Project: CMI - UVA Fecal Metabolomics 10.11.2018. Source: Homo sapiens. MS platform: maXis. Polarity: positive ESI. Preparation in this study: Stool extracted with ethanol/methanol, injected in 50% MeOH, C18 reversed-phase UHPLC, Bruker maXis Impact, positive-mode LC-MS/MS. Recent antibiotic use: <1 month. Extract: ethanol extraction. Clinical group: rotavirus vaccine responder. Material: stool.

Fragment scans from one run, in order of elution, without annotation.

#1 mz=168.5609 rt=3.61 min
77.040 9
84.961 6
98.062 5
105.033 100
106.038 5
112.994 7
123.117 5
131.001 20
150.104 6
156.074 7
157.051 15
159.037 5
166.058 32
166.208 6

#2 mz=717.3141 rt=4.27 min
163.114 2
211.090 3
211.125 6
212.130 8
225.103 9
239.117 4
240.128 3
271.146 10
284.110 3
299.140 100
300.145 18
431.186 14
432.177 3
715.415 2

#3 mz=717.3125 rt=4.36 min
194.095 2
197.109 3
211.124 3
212.129 2
225.103 5
240.128 5
253.136 2
257.131 2
271.146 6
299.140 100
300.143 14
301.147 2
431.185 17
432.185 4

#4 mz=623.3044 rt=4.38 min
123.081 3
209.082 6
228.135 3
246.923 3
247.934 3
413.979 3
435.205 5
437.215 5
475.998 4
539.999 3
621.314 4
621.361 3
621.407 5
623.305 100

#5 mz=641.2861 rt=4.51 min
125.096 9
171.101 11
209.049 26
227.061 48
227.131 42
228.134 7
245.071 54
246.075 9
263.081 29
281.098 6
283.086 7
301.100 14
453.178 12
641.285 100

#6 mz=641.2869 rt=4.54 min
153.091 7
167.037 10
171.103 9
223.066 7
227.062 17
227.128 32
228.139 8
245.070 29
263.082 12
283.087 10
301.098 9
453.184 10
639.349 9
641.290 100

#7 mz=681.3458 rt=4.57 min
123.077 6
129.077 6
153.091 7
191.118 6
199.078 6
249.112 9
267.118 16
299.150 8
315.175 7
367.162 7
493.250 9
679.341 8
679.388 9
681.343 100

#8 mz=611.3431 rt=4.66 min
93.077 15
97.099 21
125.091 15
135.120 17
151.147 16
163.116 26
205.862 19
277.218 20
365.125 18
365.167 19
409.220 27
609.321 55
609.373 20
611.340 100

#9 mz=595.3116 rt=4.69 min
95.088 11
123.038 8
140.115 6
147.118 8
151.075 9
164.925 7
351.214 7
367.334 17
385.349 7
429.360 7
557.334 6
592.358 8
593.332 29
595.316 100

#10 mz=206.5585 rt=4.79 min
77.038 15
81.072 4
90.052 4
95.047 10
95.085 4
105.034 100
117.061 4
160.987 4
168.101 3
179.003 15
187.148 3
191.135 8
197.013 45
198.018 5

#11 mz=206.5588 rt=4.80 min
77.037 9
81.032 11
84.076 11
105.034 100
106.029 9
139.056 12
147.071 11
160.992 28
167.999 13
179.006 43
179.042 11
187.120 14
193.071 11
197.016 14

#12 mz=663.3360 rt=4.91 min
97.102 6
121.067 4
125.095 6
171.102 5
211.089 4
227.128 4
249.108 22
250.117 4
337.106 8
337.206 6
373.224 12
475.237 4
661.394 6
663.335 100

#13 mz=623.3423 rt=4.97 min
165.092 10
227.929 10
229.931 12
242.933 9
245.937 16
274.936 11
287.950 11
292.947 9
413.982 15
520.338 9
539.995 13
621.321 8
621.411 13
623.345 100

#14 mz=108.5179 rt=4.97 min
77.972 11
79.939 12
82.997 32
87.005 100
91.995 4
95.032 10
96.005 4
104.036 8

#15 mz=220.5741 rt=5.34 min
105.034 100
106.042 15
117.001 12
155.962 8
157.982 8
160.993 37
163.002 8
166.058 8
179.001 19
185.084 12
192.910 8
197.015 33
209.070 11
215.023 28

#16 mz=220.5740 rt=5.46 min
77.039 10
81.033 5
105.034 100
106.037 20
153.990 8
160.995 9
161.099 5
163.077 5
167.000 3
179.005 19
182.973 4
197.014 27
215.025 13
217.020 5

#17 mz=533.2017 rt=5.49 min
105.034 39
160.992 9
163.077 32
164.081 4
179.003 8
197.014 8
215.024 5
301.111 17
362.129 100
363.132 7
399.117 5
503.139 14
504.146 3
521.147 4

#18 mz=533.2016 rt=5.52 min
105.034 44
149.061 5
160.993 9
163.077 42
164.080 4
179.002 11
197.013 9
215.027 3
301.112 19
362.129 100
363.134 10
399.113 4
503.138 15
521.154 4

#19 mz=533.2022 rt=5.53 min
105.034 38
160.992 9
163.077 30
164.078 4
179.004 8
197.013 8
215.023 7
301.109 21
362.130 100
363.132 12
381.101 3
399.112 6
503.139 12
521.151 5

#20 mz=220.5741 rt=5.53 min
77.039 12
105.034 100
106.037 13
160.993 13
163.078 9
164.967 3
164.981 5
168.015 4
176.018 6
179.003 17
180.009 6
197.014 17
209.070 5
215.025 12

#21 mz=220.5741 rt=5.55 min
77.038 6
81.031 4
105.034 100
106.037 8
150.986 5
160.993 5
163.077 14
179.002 19
184.006 4
194.027 7
197.011 23
209.069 5
215.022 12
216.030 5

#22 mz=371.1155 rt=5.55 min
77.039 16
105.034 100
106.037 9
162.976 2
163.077 77
164.082 10
191.005 2
311.047 3
313.064 2

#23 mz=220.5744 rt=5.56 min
77.038 11
105.034 100
106.036 6
160.991 7
163.079 6
164.081 3
179.004 15
184.019 3
197.015 7
209.065 7
212.988 3
215.026 10
216.027 3
218.072 7

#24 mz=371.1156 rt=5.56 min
105.034 100
106.037 6
133.104 6
157.092 6
160.990 7
163.078 95
164.079 12
277.038 7
293.032 7
295.047 6
313.054 9
315.269 5
341.026 5
369.259 5

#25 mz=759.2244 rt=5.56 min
89.062 21
133.086 23
160.991 26
163.080 11
164.080 10
177.115 12
179.003 25
197.015 13
381.099 17
399.114 21
417.091 15
435.089 100
436.095 16
437.085 33

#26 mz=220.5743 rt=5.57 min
77.037 27
84.959 15
105.034 100
109.026 16
160.993 20
163.081 17
164.074 24
175.040 15
195.070 14
197.013 33
200.987 15
209.073 17
215.023 54
216.028 16

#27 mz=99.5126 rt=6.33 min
78.999 51
79.998 38
81.071 11
83.997 20
87.004 47
88.004 100
88.025 14
89.003 21
91.003 19
96.012 15
96.857 5
97.010 62
97.029 16
98.008 40

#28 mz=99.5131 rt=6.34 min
78.999 8
79.021 13
83.999 10
87.003 8
88.005 100
89.002 15
96.009 28
96.990 7
97.011 96
98.007 30

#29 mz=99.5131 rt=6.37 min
78.001 10
78.999 6
79.992 5
84.994 8
87.003 16
88.005 92
89.004 27
92.004 6
93.004 6
96.010 21
96.989 6
97.010 100
97.954 3
98.010 13

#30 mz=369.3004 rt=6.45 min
126.972 7
131.002 7
135.008 5
171.000 7
174.988 7
176.987 7
180.987 8
231.067 9
267.170 6
285.130 9
303.145 14
349.029 5
367.277 7
369.300 100

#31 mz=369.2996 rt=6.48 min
116.972 15
140.990 17
142.995 12
174.988 17
176.986 18
177.009 14
189.007 11
303.151 15
321.166 14
339.165 45
341.167 25
345.178 10
367.344 13
369.300 100

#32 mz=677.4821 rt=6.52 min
111.083 3
132.034 4
134.090 3
150.125 3
164.158 3
178.132 3
227.990 5
277.216 6
317.282 3
330.164 3
425.157 3
503.338 4
573.366 5
677.483 100

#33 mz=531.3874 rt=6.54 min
123.112 7
124.121 6
125.096 6
139.074 5
155.082 6
158.994 6
224.133 6
291.245 6
423.323 7
471.560 6
473.580 6
476.293 5
529.349 9
531.388 100

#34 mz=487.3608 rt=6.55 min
97.027 3
105.069 3
113.053 3
123.087 3
166.077 3
179.071 3
197.132 3
247.130 3
273.095 3
365.821 3
445.937 4
485.112 37
485.345 5
487.362 100

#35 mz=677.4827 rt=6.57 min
97.050 2
133.977 2
159.132 2
191.047 2
195.135 2
327.255 3
336.185 2
469.372 2
489.301 2
503.243 3
514.082 3
530.343 3
674.526 3
677.480 100

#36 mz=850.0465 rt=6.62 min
179.900 7
202.974 6
241.136 6
245.945 8
258.138 8
331.095 6
370.708 6
411.935 9
450.322 6
543.953 10
675.979 12
677.010 6
808.004 100
809.007 7

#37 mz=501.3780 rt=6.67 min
93.067 6
113.064 7
114.976 5
119.052 6
142.872 5
149.133 6
188.028 5
259.017 7
263.123 5
344.196 5
429.761 6
477.271 5
499.327 9
501.379 100

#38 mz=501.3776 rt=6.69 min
83.085 5
91.065 6
113.063 7
149.133 5
154.092 11
162.141 5
219.140 5
254.050 5
336.154 5
388.338 5
417.721 6
467.359 6
499.380 10
501.381 100

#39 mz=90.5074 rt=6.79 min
76.015 92
79.017 86
87.979 73
88.004 100
88.021 65

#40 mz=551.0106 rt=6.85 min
95.008 22
175.113 24
202.012 18
227.022 18
227.903 18
237.114 21
323.191 23
408.976 18
432.011 21
480.987 22
526.995 21
536.992 27
537.992 36
549.378 100

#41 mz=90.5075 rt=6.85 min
74.998 34
79.017 30
86.946 26
88.006 100

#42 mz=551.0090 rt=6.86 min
95.009 38
115.966 52
165.069 24
212.917 22
229.920 25
432.235 31
480.991 37
495.014 25
519.483 22
525.430 25
527.997 43
537.008 32
537.998 49
549.371 100

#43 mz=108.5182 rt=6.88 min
82.997 19
87.004 67
88.024 11
96.009 100
97.012 87
98.014 40
100.952 14
101.012 31
106.016 85
106.999 24

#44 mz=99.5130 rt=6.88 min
78.005 7
78.999 28
83.998 9
84.947 6
88.003 70
89.003 8
92.946 2
97.010 100
98.006 34

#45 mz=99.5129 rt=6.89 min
78.997 4
79.997 6
83.993 8
87.005 6
88.005 90
89.003 6
92.949 6
97.011 100
98.006 38

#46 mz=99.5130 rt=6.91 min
79.002 7
81.939 5
82.997 7
84.995 5
88.004 18
93.004 5
93.057 5
96.008 6
97.010 100
98.008 19

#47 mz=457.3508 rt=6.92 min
81.070 11
107.086 6
109.071 7
159.118 6
194.982 7
230.026 7
239.054 6
246.984 6
259.243 6
285.133 6
359.704 8
363.845 6
425.364 9
457.353 100

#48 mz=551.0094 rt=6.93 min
109.062 22
115.965 86
117.960 63
228.909 29
263.052 31
376.177 22
431.236 21
432.252 35
471.991 22
481.992 26
509.259 29
527.994 70
537.003 100
549.376 28

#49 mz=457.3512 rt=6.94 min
83.085 13
134.103 14
137.063 24
199.068 11
202.149 12
233.105 12
234.746 12
352.217 15
370.767 11
395.729 12
413.196 12
443.336 15
455.346 11
457.353 100

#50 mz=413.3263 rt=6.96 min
79.053 6
128.079 8
159.115 5
200.150 7
207.029 7
237.112 6
277.927 6
331.311 6
337.298 6
356.786 6
363.177 6
390.280 6
394.393 6
413.328 100

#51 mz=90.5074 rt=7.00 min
88.009 100
88.505 63
89.001 57

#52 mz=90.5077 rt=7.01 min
87.007 34
88.004 100
88.022 31
89.003 35

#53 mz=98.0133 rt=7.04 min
83.998 22
84.946 10
87.005 34
88.005 100

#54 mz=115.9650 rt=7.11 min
91.999 7
92.948 11
94.937 5
96.918 5
101.013 5
102.944 6
105.938 5
110.977 5
115.964 100

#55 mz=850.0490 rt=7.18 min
99.084 7
183.098 6
217.114 7
227.927 10
228.913 10
232.927 11
271.929 8
291.162 6
339.936 8
543.954 15
675.980 10
808.003 100
809.010 40
850.054 7

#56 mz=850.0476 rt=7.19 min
167.940 5
212.920 4
228.911 5
247.939 3
299.931 8
319.195 3
471.962 5
474.340 3
583.972 4
675.981 12
808.004 100
809.007 14
809.999 5
850.041 4

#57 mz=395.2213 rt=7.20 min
145.016 18
154.968 22
155.039 24
170.998 28
173.012 25
181.054 23
189.005 20
203.034 19
313.171 20
314.168 26
331.180 19
349.189 100
367.198 99
369.192 22

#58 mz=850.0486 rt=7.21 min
227.926 3
234.950 4
236.960 3
245.938 8
246.924 10
250.914 4
299.922 4
319.936 3
331.212 3
543.958 3
675.986 9
808.003 100
809.003 18
850.051 9

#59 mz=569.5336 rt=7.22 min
75.026 6
95.087 9
101.042 6
109.103 6
111.065 4
125.998 4
178.096 4
247.011 5
285.280 6
317.257 5
340.783 4
494.263 4
567.266 6
569.537 100

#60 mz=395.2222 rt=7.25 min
116.980 17
131.002 23
167.036 16
173.013 17
174.992 34
184.986 16
189.010 41
331.178 61
333.173 23
349.192 65
351.183 33
367.203 100
368.215 15
369.199 19
